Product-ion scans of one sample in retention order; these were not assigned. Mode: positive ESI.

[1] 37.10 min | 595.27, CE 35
> 50 % at m/z 577.13.
15–50 % at m/z 457.18	529.16	559.18.
≤ 15 % at m/z 475.21	481.21	499.24	511.17	523.23	541.19.

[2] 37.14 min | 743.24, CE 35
> 50 % at m/z 698.34	724.23.
15–50 % at m/z 578.28	656.55	657.53	699.44	725.30.
≤ 15 % at m/z 577.21	581.05	596.31.

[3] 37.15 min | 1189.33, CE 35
> 50 % at m/z 574.34	740.40	1015.32	1068.13	1080.39	1160.37	1170.55	1171.19.
15–50 % at m/z 781.25	1152.18.

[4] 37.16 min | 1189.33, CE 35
> 50 % at m/z 587.39	828.74	896.50	934.90	1014.36	1027.52	1043.56	1056.79.
15–50 % at m/z 595.25	847.28.

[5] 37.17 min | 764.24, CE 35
> 50 % at m/z 572.23.
15–50 % at m/z 554.25.
≤ 15 % at m/z 313.98	392.17	433.07	536.19	603.23	745.78.

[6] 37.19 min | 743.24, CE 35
> 50 % at m/z 698.40	724.28.
15–50 % at m/z 577.31	578.19	579.26	581.13	656.43	657.47	699.51	725.25.

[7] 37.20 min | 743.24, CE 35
> 50 % at m/z 657.47	699.40	725.41.
15–50 % at m/z 562.83	579.25	580.41	581.18	597.28	611.42	700.60.

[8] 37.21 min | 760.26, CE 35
> 50 % at m/z 580.88.
≤ 15 % at m/z 273.13	419.13	434.30	434.96	562.95	596.99	715.29	742.48	743.12.

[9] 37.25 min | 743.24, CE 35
> 50 % at m/z 698.45	699.44	725.09.
15–50 % at m/z 562.84	578.33	579.22	581.20	596.41	656.43	724.17.

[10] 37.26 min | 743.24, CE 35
> 50 % at m/z 580.93	699.50	725.13.
15–50 % at m/z 417.13	419.24	435.07	459.16	545.16	563.08	579.27.

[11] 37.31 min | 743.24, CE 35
> 50 % at m/z 419.08	581.17	725.01.
15–50 % at m/z 417.12	435.16	545.09	563.05	579.19	596.89	699.55.

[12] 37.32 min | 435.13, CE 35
> 50 % at m/z 273.08.
≤ 15 % at m/z 417.21.

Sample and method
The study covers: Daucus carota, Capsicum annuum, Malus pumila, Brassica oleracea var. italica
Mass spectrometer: LTQ-FT (Thermo Fisher Scientific)
This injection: isolate: KDRI2022_SE62_KP011; organism: Citrus sinensis; tissue: peeled fruit
Title: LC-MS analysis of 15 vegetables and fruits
